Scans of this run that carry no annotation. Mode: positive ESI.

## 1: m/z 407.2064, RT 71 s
126.0633,50.0
127.0531,52.5
129.1054,73.3
145.0603,80.8
149.0702,55.8
149.0921,60.0
166.0896,55.0
183.1138,74.2
187.1104,65.8
215.1035,51.7
226.1561,100.0
240.0589,89.2
243.1029,83.3
244.1621,47.5
279.1572,69.2
296.1493,49.2
303.1600,55.8
405.2104,81.7

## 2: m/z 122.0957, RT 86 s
77.0369,19.8
78.9828,6.9
79.0534,31.1
80.0481,6.6
81.0331,8.7
102.0469,3.5
103.0538,60.0
104.0560,7.4
105.0473,13.3
105.0695,100.0
106.0722,6.8
109.9407,4.2
116.9869,3.3
118.0647,6.8

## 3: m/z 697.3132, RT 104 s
97.0260,21.2
127.0858,18.9
155.0793,13.5
171.0764,15.6
178.0874,21.4
211.0427,15.1
234.1029,18.6
252.1214,16.8
262.1066,29.3
280.1186,100.0
297.1551,14.3
298.1347,23.2
299.1344,15.6
373.1740,15.6
386.1028,16.6
493.2388,17.3
540.9592,13.8
542.6349,13.8

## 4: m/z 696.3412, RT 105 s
127.0869,12.2
139.0366,8.0
153.0576,8.3
217.0655,7.4
234.1106,11.1
250.1245,8.6
262.1036,13.4
280.1180,100.0
286.1422,11.2
298.1283,9.3
372.1862,10.4
373.1639,10.1
414.1996,9.9
473.9272,7.5
493.2410,9.5
550.2667,8.9
619.1756,7.9
676.2464,13.0

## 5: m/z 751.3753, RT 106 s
85.0255,12.7
147.1133,13.8
173.1004,17.1
266.1566,13.2
283.1837,23.1
301.1846,19.6
380.1544,19.8
469.2754,22.6
510.1443,19.0
526.2957,37.2
581.0945,13.2
586.6577,14.1
594.6614,13.2
612.6157,14.1
633.4151,12.7
708.9636,13.5
743.2267,13.2
751.3743,100.0

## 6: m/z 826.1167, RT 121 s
97.0305,3.9
142.9486,3.7
188.0691,34.3
189.0719,7.3
205.0965,5.4
540.0193,3.8
622.0297,100.0
623.0322,15.4
624.0494,3.2

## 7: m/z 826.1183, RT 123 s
146.0588,3.7
159.0903,3.2
188.0702,39.5
189.0735,5.8
205.0956,6.9
622.0273,100.0
623.0322,17.3

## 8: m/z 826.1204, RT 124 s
146.0578,3.8
188.0706,30.3
189.0735,4.2
205.0957,12.4
622.0300,100.0
623.0320,16.9

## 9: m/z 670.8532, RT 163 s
120.0813,9.7
129.1000,8.2
173.1281,28.4
201.1231,100.0
217.1316,15.9
235.1446,11.9
245.1255,12.8
270.1182,13.8
300.1918,50.0
301.1912,11.9
365.2156,10.4
440.2384,9.2
463.2572,8.0
521.2555,11.0
521.7659,7.4
634.3315,52.2
635.3334,20.2
670.8548,8.1

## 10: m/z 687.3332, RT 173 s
101.0701,7.2
120.0776,8.1
167.0802,9.6
217.0829,16.7
219.1479,10.0
229.1543,100.0
230.1588,10.7
273.1526,7.0
288.1175,10.9
303.0858,7.6
440.2502,12.0
441.2571,10.4
484.2234,7.9
534.2115,10.6
633.1860,17.2
647.2999,7.4
655.1582,14.8
667.1487,19.4

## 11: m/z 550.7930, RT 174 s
84.0783,13.3
86.0962,14.0
136.0729,23.9
155.0835,28.6
183.1488,26.7
213.0876,15.3
217.1369,35.2
230.1153,100.0
231.1237,11.3
235.1461,29.2
245.1270,20.9
252.1354,11.5
264.1422,10.0
337.2252,45.5
338.2193,12.1
365.2149,21.5
484.2950,24.3
491.1460,11.2

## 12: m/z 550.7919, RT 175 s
86.0976,14.2
115.0860,9.7
133.0632,25.1
155.0858,16.7
183.1499,8.6
213.0862,18.1
216.0997,12.1
226.1299,9.6
230.1132,100.0
245.1350,15.7
252.1325,9.6
263.1369,12.1
337.2207,9.7
386.1328,11.4
400.1960,8.8
416.1902,9.2
440.1574,9.2
512.2125,10.2

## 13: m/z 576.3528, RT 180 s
84.0814,15.2
86.0972,31.3
136.0770,11.8
155.0806,13.0
183.1490,8.7
205.0980,11.0
216.9128,9.4
231.1661,23.1
246.1265,19.3
279.1762,8.1
296.1962,11.6
302.1492,100.0
390.7262,10.3
404.7265,20.3
405.2266,19.7
422.1848,9.3
452.5046,9.9
467.2822,14.9

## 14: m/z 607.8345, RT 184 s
86.0948,20.5
87.0566,22.8
128.9548,13.7
136.0757,47.2
185.1666,13.0
200.0746,16.1
211.9628,11.4
213.0860,20.5
230.1123,100.0
235.1382,15.8
273.1329,11.4
284.1234,12.1
365.2187,48.4
412.7346,11.9
436.6942,11.6
460.2295,11.9
507.7835,14.0
605.2278,11.9

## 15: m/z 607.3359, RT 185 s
87.1017,15.0
136.0738,17.7
147.0407,16.5
183.1557,19.0
185.1653,28.2
213.0865,16.2
213.1613,30.2
230.1112,100.0
232.1127,15.2
245.1283,28.2
248.1121,19.3
337.2177,26.2
341.2185,22.8
347.1959,15.0
365.2144,36.0
375.7178,16.0
379.0331,15.2
552.1754,16.7

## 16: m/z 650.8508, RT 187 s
133.0604,5.6
136.0771,6.8
173.1272,8.9
183.1477,7.6
201.1222,27.8
202.1236,8.2
213.0872,7.6
230.1136,100.0
231.1146,9.6
252.1330,7.3
300.1914,20.0
337.2261,15.3
365.2157,12.2
366.2192,5.1
581.3445,5.6
594.3279,15.0
609.3426,8.7
610.3413,6.0

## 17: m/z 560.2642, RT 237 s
120.0754,3.8
184.9292,4.6
204.1100,3.3
207.1290,3.0
226.8912,3.5
266.9213,3.2
315.8682,3.9
338.2587,3.9
340.2164,3.1
361.8643,3.9
376.1750,3.1
416.1606,3.5
418.8456,3.1
426.1302,3.4
483.2856,3.9
524.2482,3.3
550.2121,3.6
560.2640,100.0

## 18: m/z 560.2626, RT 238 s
86.0581,1.2
134.0243,1.0
136.0627,1.0
224.1214,1.9
227.1721,1.0
300.8944,0.9
337.2461,1.7
413.2615,1.4
427.2078,1.1
473.5276,1.8
486.2439,1.1
506.2162,1.5
516.1827,1.4
554.2468,4.4
555.2548,2.7
557.2441,1.9
558.2443,1.7
560.2631,100.0

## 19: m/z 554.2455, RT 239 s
148.0046,2.4
166.0953,1.6
186.0222,1.2
189.1208,1.2
203.0846,1.2
253.1617,1.1
359.1046,1.5
408.9786,2.1
415.3079,1.2
500.2145,4.8
501.2196,1.6
503.2504,1.2
518.2346,6.4
519.2207,1.3
533.7172,1.2
536.2358,14.8
537.2463,4.2
554.2457,100.0

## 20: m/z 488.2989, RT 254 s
98.9825,0.9
158.1048,0.9
225.1581,1.5
243.1758,0.8
288.8512,0.8
334.1125,1.0
344.1922,0.8
350.9460,0.9
394.2686,1.0
395.2584,2.1
412.2820,2.7
413.2668,13.0
414.2668,1.9
470.2830,8.0
471.2897,6.0
472.2930,1.4
486.2502,1.7
488.2988,100.0

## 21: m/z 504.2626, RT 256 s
164.9262,7.3
173.0623,4.8
265.1158,5.6
287.0611,4.3
291.1085,6.1
305.0838,3.7
332.1786,4.5
340.8271,4.5
345.1703,4.3
356.2175,4.8
366.1432,4.0
420.2362,4.3
468.2513,6.7
469.2533,7.7
486.2569,19.3
487.2572,15.3
488.2574,5.1
504.2610,100.0

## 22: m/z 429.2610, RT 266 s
90.9753,7.6
93.0685,7.1
109.0488,6.4
133.1028,6.9
180.9231,6.9
207.1100,5.9
211.1394,6.7
223.0655,6.9
226.9516,8.6
239.1400,14.0
244.9098,6.9
284.9014,6.6
315.1258,6.1
317.0536,8.6
360.0957,8.1
367.7615,6.2
411.8643,8.3
429.2627,100.0

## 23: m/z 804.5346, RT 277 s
101.0692,13.6
110.0722,26.6
211.1448,13.1
226.1151,17.4
226.9660,14.0
254.9532,11.6
261.1549,12.6
269.1275,11.9
271.1040,13.3
337.1261,12.3
516.2379,11.6
521.3559,11.9
527.2939,11.4
595.9851,12.3
647.4357,12.3
666.8358,11.9
703.4089,13.1
804.5353,100.0

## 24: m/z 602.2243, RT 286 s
137.0595,10.5
158.9719,11.4
278.8915,9.0
286.9984,11.2
297.1255,10.0
303.9856,12.6
338.8695,11.7
344.8726,16.1
350.9465,9.2
362.8991,10.0
454.7829,9.7
485.0356,10.5
504.7531,11.7
539.2501,13.6
544.2675,100.0
545.2704,33.6
548.0020,10.9
560.2426,13.4

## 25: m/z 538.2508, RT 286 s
82.9452,4.9
86.0946,5.8
128.9531,5.7
150.9959,6.5
300.1190,5.4
364.8525,7.6
383.2009,4.8
418.0902,8.8
421.2717,5.6
442.0632,6.7
442.5360,7.0
470.8206,7.8
502.2328,15.7
503.2170,6.3
508.7886,6.7
515.0392,5.2
520.2358,19.3
538.2493,100.0

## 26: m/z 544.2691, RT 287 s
80.9472,3.6
222.8508,2.3
231.0996,2.8
256.8839,1.7
298.9074,2.8
309.6774,1.7
316.8445,3.1
317.0021,2.2
339.9080,2.0
372.0271,1.9
382.9486,1.8
384.9287,2.0
424.1967,2.7
428.9500,2.0
507.2167,2.6
528.2314,1.8
541.2681,2.3
544.2675,100.0

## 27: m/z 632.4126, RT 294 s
245.1508,3.3
355.2631,100.0
356.2662,27.4
357.2706,4.9
373.2738,19.2
374.2751,8.8
428.2650,3.3
431.2772,27.1
432.2816,5.5
447.2424,15.0
448.2440,4.3
465.2529,20.5
466.2577,8.3
483.2674,5.3

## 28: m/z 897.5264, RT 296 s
80.9483,8.8
86.0949,6.5
168.8777,3.8
258.1154,3.1
337.2450,3.7
355.2737,3.6
373.2653,3.5
431.2754,15.5
453.2532,18.6
454.2672,10.0
489.2352,100.0
490.2384,30.8
491.2364,54.0
492.2340,6.4
651.8864,3.3
855.5321,5.1
861.5496,4.8
897.5267,4.9

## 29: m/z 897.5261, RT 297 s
82.9430,9.6
86.0936,6.4
120.0780,4.4
136.0749,4.3
197.1357,5.9
431.2731,10.0
453.2523,6.8
454.2623,5.1
468.2504,6.9
471.2723,4.8
489.2338,100.0
489.3126,4.3
490.2342,33.1
491.2306,43.2
492.2472,9.4
493.2380,4.8
855.5285,5.2
861.5504,9.9

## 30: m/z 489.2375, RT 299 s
80.9471,53.9
82.9459,39.5
199.1509,17.5
211.1111,14.7
393.2060,14.2
411.2208,35.0
428.7179,16.4
429.2216,14.7
431.2814,33.6
432.2808,30.0
434.2361,15.0
438.7416,14.2
447.2426,42.2
448.2449,16.4
453.2657,52.0
454.2698,18.9
465.2538,100.0
483.2618,19.7

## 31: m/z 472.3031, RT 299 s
100.9507,13.1
203.0554,11.0
212.9164,12.6
224.9506,10.2
289.7416,13.6
319.2443,13.1
355.2664,31.2
364.2941,16.3
383.1309,10.5
420.2334,10.0
431.2761,100.0
431.3799,13.6
432.2788,21.3
436.2726,10.2
449.2803,12.6
454.2961,19.2
470.1949,11.0
472.3044,65.3

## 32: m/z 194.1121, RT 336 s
95.0511,8.1
98.0596,5.0
107.0475,48.5
108.0535,6.9
109.0640,5.3
121.0366,6.3
135.0435,100.0
135.1552,4.5
137.9880,10.5
160.9141,8.1
167.0703,8.4
194.1142,10.7

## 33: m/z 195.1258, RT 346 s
89.0361,8.4
95.0508,9.3
107.0477,93.5
108.0514,19.0
130.8873,7.2
133.0610,7.7
135.0442,100.0
136.0443,4.0
136.9309,9.1
154.0652,7.1
165.0730,5.9
166.9847,6.4

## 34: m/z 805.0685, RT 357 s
415.2823,100.0
416.2853,21.9
433.2926,16.5
434.2961,3.6

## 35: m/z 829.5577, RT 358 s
184.0728,8.9
415.2831,11.9
416.2834,6.5
433.2929,4.2
435.2466,4.5
437.1923,21.3
437.2629,100.0
438.1953,10.6
438.2674,36.1
439.2684,8.5
455.2783,3.3
757.5157,3.4
829.5573,3.8

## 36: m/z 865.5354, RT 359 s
80.9469,11.5
222.1595,3.6
310.6687,3.2
337.2787,10.4
357.2774,5.1
414.2516,3.2
415.2754,5.1
416.2950,4.3
433.2839,3.0
437.2654,35.8
438.2764,3.3
471.2198,4.4
473.2398,100.0
474.2436,27.7
475.2383,22.8
476.2390,10.9
476.9912,4.5
478.2484,3.1

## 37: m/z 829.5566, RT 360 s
184.0713,24.8
357.2768,3.0
415.2791,6.3
416.2938,3.8
436.2520,3.4
437.1933,23.8
437.2641,100.0
438.1922,6.5
438.2688,32.7
455.2776,5.0
590.8772,3.2
829.5623,6.3

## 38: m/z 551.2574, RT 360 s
79.0513,9.8
162.9080,16.7
188.9185,9.0
302.2117,10.5
358.2771,7.1
415.2818,38.3
431.2499,9.8
432.2441,8.4
437.2586,100.0
438.2689,30.1
439.7279,7.1
492.1907,8.8
497.2122,7.7
505.2411,6.9
505.2820,13.2
506.2491,11.9
516.2462,10.7
521.2505,8.0

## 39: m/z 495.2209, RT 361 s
82.9431,6.7
212.1071,9.4
226.9472,6.0
250.1822,9.0
357.2739,9.9
395.1561,6.1
413.3803,10.1
421.2430,7.2
423.7492,8.7
431.2022,6.5
431.2418,10.5
432.2583,8.5
437.2616,100.0
437.5301,6.7
438.2674,30.9
450.2667,8.9
453.2460,7.4
455.2205,8.1

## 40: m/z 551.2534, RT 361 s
80.9257,5.1
112.1118,5.6
157.0798,5.7
162.9072,7.0
184.0733,6.5
383.1538,6.0
415.2837,6.1
431.2457,4.6
433.2951,6.5
437.2646,100.0
438.2694,20.6
450.2599,4.5
467.2686,8.5
483.2415,5.6
489.1940,7.3
498.2352,7.2
505.2530,22.9
509.2214,5.6

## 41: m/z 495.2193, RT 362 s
80.9467,7.3
145.0610,9.1
189.0209,11.6
212.0130,7.7
220.9053,10.1
226.9494,14.4
256.1376,7.5
270.9007,7.5
294.0957,6.9
355.1958,8.1
371.2062,6.7
392.7088,8.5
412.2078,6.7
414.1456,8.7
437.2621,100.0
438.2648,37.3
439.2630,7.1
473.2756,6.5

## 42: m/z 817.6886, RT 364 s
86.0967,11.7
184.0724,100.0
185.0758,11.2
227.9526,9.8
301.2225,6.4
370.3253,6.3
420.8401,6.0
425.8490,5.7
428.2240,5.9
447.8321,7.2
541.2333,7.9
547.2450,7.2
563.2132,11.8
595.5979,6.3
627.3412,8.0
660.9891,6.1
679.0200,7.3
682.4916,6.1

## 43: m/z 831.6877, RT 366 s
158.9604,15.3
184.0732,100.0
185.0764,8.1
226.9506,20.3
334.2678,6.4
352.9160,7.4
356.1759,7.4
386.1979,7.1
416.2334,8.4
420.8312,10.8
488.8563,6.2
520.2858,6.9
564.2189,9.9
568.8774,6.7
583.2515,8.6
793.1528,6.7
829.0349,11.8
831.6938,11.4

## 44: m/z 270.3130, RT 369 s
84.9578,10.6
102.1263,6.3
126.9715,5.6
132.9259,6.5
148.0849,8.0
156.8840,8.9
164.9181,7.1
179.0019,8.4
181.0159,8.9
186.2178,8.2
196.0782,8.6
215.0913,7.3
245.0841,6.5
247.0521,5.4
268.7307,8.0
270.3160,100.0

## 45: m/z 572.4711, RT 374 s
80.9453,8.7
86.1025,13.4
90.9739,9.8
109.1052,6.8
128.9524,9.0
163.0374,7.6
218.9194,7.7
226.9498,7.6
238.9309,7.0
264.2710,8.1
392.8057,7.0
415.2469,7.6
437.2493,12.3
438.2603,11.0
480.7777,7.7
518.3349,8.5
561.2028,7.6
572.4680,100.0

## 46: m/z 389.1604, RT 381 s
91.0548,36.6
118.0263,12.2
209.0048,9.0
211.0264,39.7
213.0197,17.9
229.0364,59.9
230.0714,10.5
235.0715,10.5
247.0450,100.0
269.0387,12.2
270.0465,11.5
287.0546,41.8
288.0510,12.4
289.0517,10.1
305.0667,39.9
306.0681,12.2
323.0754,42.2
324.0780,14.7

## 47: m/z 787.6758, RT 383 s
124.9981,11.1
142.9650,5.2
184.0725,100.0
184.8876,5.6
185.0755,5.2
200.9475,6.1
226.9526,6.3
232.9065,4.6
242.9354,5.1
310.9289,10.6
317.0089,6.2
449.8362,4.7
468.8376,4.4
530.8668,4.7
564.7847,5.2
628.3745,4.6
651.0823,4.9
753.0370,4.8

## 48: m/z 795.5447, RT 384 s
89.0607,10.1
90.9741,9.2
184.0720,32.8
200.9485,13.7
218.9179,9.9
252.8759,11.8
258.9951,10.1
278.9280,9.6
381.1273,9.4
388.8485,12.2
396.8350,10.7
454.9016,8.3
539.5295,9.0
584.1468,8.8
585.1842,9.0
736.9822,13.9
764.2973,8.8
795.5453,100.0

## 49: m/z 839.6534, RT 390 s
184.0728,100.0
200.9515,14.2
226.9531,45.2
231.1026,10.3
343.2237,12.2
430.9174,25.8
549.1680,9.8
579.5292,10.9
653.6256,12.9
654.6145,11.8
656.5847,17.0
657.6036,26.8
778.5992,21.4
780.5912,41.7
781.5898,10.9
782.6035,16.6
837.6747,19.2
839.6528,38.7

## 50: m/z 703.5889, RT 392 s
86.0942,3.8
90.9769,11.2
113.1290,4.0
124.9975,6.8
143.0095,4.3
158.9621,6.6
174.9535,4.3
184.0732,100.0
185.0764,7.2
226.9484,27.8
294.8787,4.1
337.2538,4.1
362.8427,5.7
362.9262,9.9
428.9003,4.1
566.5662,3.4
647.4493,4.7
701.4142,4.1

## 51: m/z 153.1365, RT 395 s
79.0548,8.4
82.0666,6.3
96.0786,8.8
98.0578,5.2
98.0810,10.7
113.1040,5.1
126.1090,3.1
137.0508,5.0
153.1374,100.0

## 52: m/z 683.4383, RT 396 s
119.0872,8.8
199.0869,10.4
226.9522,16.4
237.1099,9.2
273.9575,11.7
296.9912,10.8
310.2433,8.1
338.1288,8.1
343.2169,9.5
417.7993,8.3
419.2267,9.2
446.7072,9.5
452.8877,8.6
490.2782,8.8
647.4245,8.1
648.4586,14.6
681.4626,8.1
683.4338,100.0

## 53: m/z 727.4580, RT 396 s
90.8867,8.9
104.1052,9.9
164.9296,8.5
184.0730,100.0
184.8869,15.8
186.8869,8.7
237.0734,10.5
252.8747,16.2
320.8680,12.3
391.8870,9.9
397.2237,9.1
542.4938,11.1
608.3391,11.1
639.1161,9.3
666.4811,9.5
676.7418,10.1
725.5532,17.4
727.4659,37.2

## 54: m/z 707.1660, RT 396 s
184.0724,100.0
185.0697,7.1
186.0865,4.5
200.9509,5.4
209.1275,5.2
226.9516,16.4
232.9129,5.4
256.9766,4.3
326.9178,4.1
336.9897,4.2
357.0651,5.4
362.9264,4.1
480.3262,4.1
573.2400,4.1
582.9756,4.1
602.1482,5.7
705.5654,4.0
707.1754,26.3

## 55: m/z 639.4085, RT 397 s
90.9759,8.4
108.0542,5.1
200.9492,4.8
253.2641,4.0
264.2663,7.2
314.0710,3.9
344.8315,3.4
345.2345,3.7
378.8132,4.4
444.0708,3.6
450.1262,4.0
519.1802,4.1
588.3090,4.7
596.2323,3.4
620.0975,3.8
636.4018,4.1
637.2509,4.6
639.4064,100.0

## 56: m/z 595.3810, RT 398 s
90.9757,9.9
128.9591,10.8
147.1155,5.2
158.9636,5.8
184.8891,17.0
200.0934,5.2
200.9519,20.5
210.9645,5.5
213.0538,5.9
237.1524,8.6
252.8794,11.1
302.8560,6.8
306.9097,6.1
331.1738,9.0
346.7756,5.8
399.1118,5.5
478.6616,5.6
595.3824,100.0

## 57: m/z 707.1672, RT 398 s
86.0969,7.0
88.0393,4.4
125.0020,7.5
144.0942,4.9
174.9493,5.0
184.0729,100.0
184.8863,11.3
185.0776,22.5
200.9526,14.6
226.9503,4.7
300.8628,4.7
455.1047,7.1
523.2477,4.9
550.3130,4.6
569.3017,4.6
687.1029,4.7
689.1957,4.6
707.1674,32.5

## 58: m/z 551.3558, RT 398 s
90.9757,8.6
128.9541,15.5
134.0418,8.2
307.0305,9.9
324.7935,13.1
335.2253,8.2
345.1846,7.7
345.2424,17.8
360.3263,12.9
366.8653,10.3
413.1646,8.8
414.2324,10.1
437.2610,7.5
465.2455,8.2
485.2564,7.7
546.8239,7.5
549.4612,9.9
551.3569,100.0

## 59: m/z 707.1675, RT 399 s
117.9869,7.6
122.0330,7.2
171.1245,5.5
184.0725,100.0
185.0721,6.6
216.1161,4.8
226.9583,5.8
227.9503,4.4
232.9111,5.7
240.9231,5.3
304.9691,4.4
345.2332,5.0
365.1641,4.5
388.8561,4.6
489.8061,4.6
568.9665,4.4
705.4631,4.4
707.1658,32.4

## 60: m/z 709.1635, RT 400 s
90.9763,9.1
106.9629,9.1
175.0352,11.4
184.0735,51.5
185.0800,15.7
186.0827,13.9
190.9438,11.4
200.9495,15.9
226.9503,11.8
251.1572,12.1
301.2191,18.7
565.5467,13.9
566.5624,10.5
602.3252,9.3
706.2374,9.6
707.1722,100.0
707.4977,31.0
709.1638,78.1

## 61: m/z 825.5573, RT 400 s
98.9846,3.7
104.1114,3.6
125.1323,3.9
146.9787,6.4
184.0728,100.0
185.0739,5.2
226.9570,5.5
336.9286,3.8
352.9136,4.4
545.2130,3.6
570.6761,5.2
640.6061,11.0
641.6086,4.3
688.6064,4.3
689.6355,4.0
764.6096,5.2
766.5710,4.6
825.5526,55.3

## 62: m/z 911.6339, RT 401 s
200.9515,18.0
226.9516,29.1
264.2773,13.7
336.9311,17.2
378.9109,19.2
431.8861,11.1
473.9079,11.6
507.1517,10.9
598.8459,12.2
657.6061,11.1
731.5809,10.9
780.5825,12.2
781.6009,24.8
783.1973,12.2
811.1459,13.7
839.6578,30.9
840.6797,15.4
911.6245,100.0

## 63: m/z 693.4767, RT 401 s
80.9447,4.0
131.0753,4.3
158.9628,10.5
200.9500,5.1
215.0049,3.4
224.2105,3.7
226.9563,7.9
228.9597,3.2
287.1443,3.2
353.9066,3.2
362.3519,4.2
422.9477,3.0
524.8502,4.2
614.3619,3.0
690.6144,4.8
691.4763,4.7
691.6213,3.2
693.4753,100.0

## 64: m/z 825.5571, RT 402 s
86.0959,10.4
184.0732,100.0
200.9503,5.8
204.0831,11.3
226.9528,8.9
294.8684,5.7
352.9205,11.1
377.2678,5.1
420.9028,5.1
574.8543,5.2
634.6312,5.1
642.5867,6.6
688.6169,13.9
764.5952,9.4
765.5949,10.5
766.5885,5.4
769.5909,5.7
825.5515,15.1

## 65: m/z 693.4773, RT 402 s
82.9454,5.5
90.9745,5.6
128.9487,4.8
158.9587,5.2
200.9573,5.9
218.9129,5.6
226.9521,24.0
286.0142,5.6
286.9875,5.6
336.9291,6.7
354.8056,6.9
360.3290,5.5
368.8751,4.8
653.0296,4.8
673.3756,4.8
673.5079,4.9
689.6182,7.0
693.4799,100.0

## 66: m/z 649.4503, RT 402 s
85.0642,4.7
133.9809,4.8
140.0668,4.7
175.9738,5.7
242.8449,5.5
264.2717,9.3
265.2730,6.5
278.2801,7.1
281.2614,6.5
282.2777,5.9
307.0031,4.5
310.8340,9.9
394.8957,5.5
410.8130,6.7
462.8697,5.5
603.3572,5.7
647.3824,4.9
649.4463,100.0

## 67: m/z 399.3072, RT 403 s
111.0503,5.6
121.1016,7.3
123.1159,3.5
128.9527,5.1
164.9199,9.1
185.8830,6.4
264.2745,4.9
266.2411,5.6
341.1769,6.6
345.2379,4.4
360.1797,5.1
395.4553,3.7
399.3089,100.0

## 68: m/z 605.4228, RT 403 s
90.9756,7.8
95.0875,9.1
158.9684,9.9
200.9520,90.6
226.9482,8.7
333.1970,6.9
336.1732,10.5
336.9237,16.2
341.2466,6.8
346.7785,8.2
378.9148,8.2
419.3212,8.9
437.2230,9.6
467.3460,7.3
467.3774,7.5
530.1919,6.9
557.3417,7.6
605.4254,100.0

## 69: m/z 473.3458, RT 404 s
140.9024,3.2
158.9657,4.9
200.9512,13.7
201.9618,4.8
232.9967,7.0
339.1574,7.8
470.3953,2.8
471.3780,4.4
473.3473,100.0

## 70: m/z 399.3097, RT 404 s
83.0581,4.4
121.0264,4.3
128.9532,4.6
179.1816,2.7
184.0733,10.3
184.8869,2.8
213.0545,3.9
216.0014,5.0
283.0677,3.2
311.2939,5.1
365.2674,3.3
384.1868,3.2
397.3168,4.3
399.3098,100.0

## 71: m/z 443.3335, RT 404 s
83.0591,7.6
90.9754,9.2
97.0994,7.6
99.0812,6.9
107.9667,7.6
170.9881,7.1
183.1146,9.8
184.8841,21.7
201.1181,9.4
239.0020,6.0
249.0894,5.7
262.8601,13.0
441.1723,5.3
443.3319,100.0

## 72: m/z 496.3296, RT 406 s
90.9761,100.0
104.1091,14.6
133.0683,11.1
158.9653,60.8
212.2384,9.2
226.1419,9.7
226.9504,92.4
240.1351,13.2
284.9265,10.5
362.9210,13.2
425.3123,10.3
438.3328,11.1
453.2554,11.1
465.7658,10.0
494.2406,9.2
494.2941,9.7
494.5566,11.4
496.3292,49.2

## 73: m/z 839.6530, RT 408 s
86.0942,17.1
158.9631,12.4
184.0734,59.8
226.9515,69.9
294.9378,13.7
362.9289,29.0
430.9071,11.2
654.6044,11.2
655.6308,17.8
656.5958,100.0
657.5965,37.0
778.6024,20.8
779.6169,15.4
780.5931,66.4
781.5981,46.3
782.6088,12.7
837.6822,11.9
839.6615,36.6

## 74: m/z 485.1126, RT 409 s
90.9761,28.3
120.0025,9.3
142.9627,7.9
180.0709,6.7
184.8848,5.9
202.0795,7.5
210.1101,8.1
223.0168,6.9
226.9520,6.3
280.9981,14.6
283.2650,7.7
300.8000,6.9
311.2898,7.3
348.2376,10.9
429.3248,11.3
437.2677,19.6
438.2755,7.3
485.1122,100.0

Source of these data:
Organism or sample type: Cutibacterium acnes
Mass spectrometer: maXis
Study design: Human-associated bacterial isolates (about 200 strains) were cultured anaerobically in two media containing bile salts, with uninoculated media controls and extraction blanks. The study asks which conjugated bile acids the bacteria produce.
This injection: method: polar C18 reverse phase, positive ESI, maXis Q-ToF; strain: Propionibacterium acnes HL063PA1; medium: fecal culture medium with bile salts; extract: methanol; material: bacterial culture; time: 72 h anaerobic incubation
Study: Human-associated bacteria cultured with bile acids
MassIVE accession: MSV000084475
